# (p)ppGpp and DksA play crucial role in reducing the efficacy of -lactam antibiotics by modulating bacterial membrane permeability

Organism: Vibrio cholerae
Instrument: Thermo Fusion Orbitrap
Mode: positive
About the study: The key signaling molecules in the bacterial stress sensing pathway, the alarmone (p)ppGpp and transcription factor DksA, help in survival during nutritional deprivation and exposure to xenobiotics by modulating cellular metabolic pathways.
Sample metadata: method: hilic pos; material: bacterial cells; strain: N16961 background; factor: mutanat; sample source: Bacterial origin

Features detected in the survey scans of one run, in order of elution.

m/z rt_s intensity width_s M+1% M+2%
183.0347 136 1.0e4 34 - -
877.5692 136 1.0e4 23 - -
212.0778 136 9.0e3 14 - -
350.5121 136 8.5e3 34 - -
362.5550 136 7.6e3 28 - -
343.0057 136 7.1e3 44 - -
794.5683 136 6.5e3 32 - -
608.0590 137 4.8e4 27 - -
562.5251 137 4.5e4 46 - -
471.5572 137 4.5e4 34 - -
549.0649 137 3.8e4 35 - -
420.5508 137 3.5e4 37 - -
885.5367 137 2.5e4 44 - -
716.0258 137 2.4e4 50 - -
551.5602 137 2.0e4 25 - -
90.0608 137 1.8e4 32 - -
526.5576 137 1.5e4 32 - -
711.3015 137 1.2e4 7 - -
815.0792 137 1.1e4 32 - -
579.5608 137 1.1e4 27 - -
441.3325 137 1.1e4 12 - -
728.0052 139 3.6e4 50 - -
713.5663 139 2.1e4 34 - -
725.0497 139 1.4e4 34 - -
825.0637 139 1.3e4 35 - -
502.0519 139 1.3e4 30 - -
174.1853 139 1.1e4 9 - -
249.0704 139 1.0e4 32 - -
428.0201 139 5.1e3 27 - -
230.0468 141 5.0e4 34 - -
88.0638 141 4.9e4 34 - -
708.0730 141 2.8e4 34 - -
305.9764 141 2.2e4 50 - -
291.0382 141 1.9e4 34 - -
221.1698 141 1.8e4 12 - -
102.1279 141 1.3e4 149 - -
659.0640 141 1.3e4 35 - -
91.9665 141 1.3e4 48 - -
288.0411 141 1.1e4 32 - -
708.0339 141 9.8e3 11 - -
284.0471 141 9.3e3 34 - -
716.1360 141 8.5e3 11 - -
199.9699 141 8.0e3 46 - -
517.9895 141 7.8e3 46 - -
710.0104 141 7.1e3 11 - -
346.0386 141 6.5e3 30 - -
559.0499 141 6.5e3 14 - -
399.0418 141 5.8e3 28 - -
713.3025 141 5.5e3 23 - -
481.0236 141 5.3e3 39 - -
818.0739 141 5.0e3 21 - -
560.0484 141 5.0e3 9 - -
715.3022 141 4.5e3 20 - -
418.5538 143 5.2e4 32 - -
557.0529 143 3.7e4 32 - -
71.0372 143 3.1e4 35 - -
367.5476 143 3.1e4 34 - -
560.5281 143 1.9e4 48 - -
881.5432 143 1.6e4 46 - -
527.5561 143 1.5e4 27 - -
452.0450 143 1.4e4 35 - -
977.0850 143 1.3e4 30 - -
615.5283 143 9.3e3 32 - -
193.1084 143 8.9e3 18 - -
868.0824 143 8.2e3 23 - -
105.0902 143 6.7e3 37 - -
314.5442 143 6.7e3 27 - -
577.5633 143 6.2e3 27 - -
309.5517 143 6.1e3 12 - -
364.5520 144 5.1e4 35 - -
392.0521 144 4.2e4 28 - -
664.0578 144 3.7e4 39 - -
982.0773 144 3.5e4 25 60 43
470.5585 144 3.3e4 30 - -
474.5526 144 3.2e4 25 - -
819.0739 144 3.1e4 37 22 101
397.0448 144 2.9e4 39 - -
722.5331 144 2.6e4 46 - -
394.0490 144 2.5e4 37 - -
312.5472 144 2.3e4 30 - -
311.5488 144 2.3e4 34 - -
823.0676 144 2.2e4 35 - -
554.5559 144 2.1e4 34 - -
873.5748 144 2.0e4 35 - -
416.5568 144 1.9e4 32 - -
475.5514 144 1.9e4 27 34 -
601.0692 144 1.8e4 37 - -
313.5458 144 1.7e4 23 - -
711.5689 144 1.5e4 23 - -
286.0441 144 1.4e4 32 - -
73.0343 144 1.3e4 32 - -
519.9865 144 9.4e3 46 - -
613.0520 144 9.3e3 37 - -
870.5786 144 8.5e3 32 - -
236.0379 144 7.7e3 30 - -
668.0516 144 7.4e3 16 - -
396.0454 144 7.3e3 21 - -
198.0642 144 7.3e3 23 - -
792.5725 144 7.2e3 35 - -
926.0789 144 7.0e3 20 - -
793.5699 144 6.9e3 27 - -
738.5692 144 6.5e3 21 - -
980.5790 144 5.5e3 9 - -
740.5668 144 5.3e3 11 - -
126.0374 144 4.8e3 14 - -
290.0381 144 4.4e3 7 - -
442.0598 146 6.2e4 35 20 -
472.5556 146 6.0e4 25 - -
656.0698 146 5.6e4 39 16 -
870.0799 146 5.2e4 30 - -
344.0415 146 4.1e4 37 - -
417.5553 146 3.8e4 34 - -
234.0409 146 3.3e4 34 - -
363.5535 146 3.1e4 23 - -
558.0515 146 2.9e4 32 - -
980.0800 146 2.8e4 35 97 -
552.5589 146 2.7e4 34 - -
979.0819 146 2.7e4 28 - -
565.5207 146 2.7e4 46 - -
421.5495 146 2.3e4 32 - -
872.5762 146 2.1e4 30 - -
978.0835 146 2.0e4 35 - -
390.0551 146 1.7e4 30 - -
525.5590 146 1.7e4 25 - -
469.5597 146 1.6e4 27 - -
654.0734 146 1.5e4 32 - -
310.5503 146 1.5e4 35 - -
524.5603 146 1.3e4 28 - -
871.5766 146 1.3e4 37 - -
716.5621 146 1.0e4 30 - -
550.5620 146 1.0e4 32 - -
578.5619 146 9.7e3 35 - -
331.2228 146 9.7e3 12 - -
484.0187 146 8.3e3 41 - -
290.0025 146 7.2e3 35 - -
456.5186 146 6.8e3 39 - -
564.0220 146 6.7e3 9 - -
928.0758 146 6.3e3 9 - -
345.0028 146 6.0e3 39 - -
712.8378 146 5.4e3 16 - -
180.0376 146 4.7e3 11 - -
877.0691 148 6.8e4 35 64 33
365.5505 148 6.6e4 35 - -
419.5523 148 5.3e4 35 - -
339.0486 148 5.2e4 32 - -
495.0630 148 5.2e4 35 13 -
450.0480 148 5.1e4 34 - -
473.5542 148 4.9e4 35 - -
366.5490 148 4.9e4 34 - -
337.0517 148 2.8e4 30 - -
883.5400 148 2.8e4 48 - -
194.0701 148 2.6e4 32 - -
869.0808 148 2.5e4 32 - -
505.0482 148 2.3e4 32 - -
553.5573 148 2.3e4 34 - -
874.5732 148 2.3e4 30 88 65
341.0454 148 2.2e4 30 - -
817.0769 148 2.2e4 30 - -
714.5640 148 2.1e4 28 - -
196.0671 148 2.0e4 39 - -
555.5545 148 1.6e4 30 55 -
666.0547 148 1.6e4 37 - -
368.5463 148 1.3e4 23 - -
430.0171 148 9.8e3 43 - -
880.5443 148 9.6e3 43 - -
422.5477 148 8.6e3 21 - -
247.0735 148 8.6e3 32 - -
607.5586 148 7.3e3 16 - -
246.2428 148 7.1e3 18 - -
523.5621 148 7.0e3 20 - -
507.0455 148 5.4e3 28 - -
616.5273 150 1.0e4 48 - -
559.5296 150 6.2e3 41 - -
327.1068 153 2.0e4 19 - -
184.0638 153 1.6e4 16 - -
173.0921 153 1.5e4 23 - -
394.2835 153 1.2e4 12 - -
689.4951 153 7.0e3 25 - -
717.5257 153 7.0e3 44 - -
357.1154 153 5.8e3 14 - -
272.1003 155 6.3e4 5 - -
758.9200 155 5.9e4 9 - -
750.9317 155 3.8e4 9 - -
360.2018 155 3.2e4 7 - -
760.9172 155 2.0e4 9 - -
218.1751 155 1.9e4 11 - -
736.9550 155 1.8e4 9 - -
469.3386 155 1.7e4 7 - -
740.9488 155 1.5e4 12 - -
119.0353 155 1.5e4 14 - -
738.9521 155 1.4e4 12 - -
371.2654 155 1.4e4 11 - -
226.0710 155 1.1e4 7 - -
261.0372 155 1.1e4 12 - -
216.1594 155 1.0e4 12 - -
110.0350 155 9.2e3 11 - -
734.9578 155 9.0e3 11 - -
748.9347 155 8.9e3 14 - -
762.9148 155 8.2e3 12 - -
342.1045 155 8.2e3 19 - -
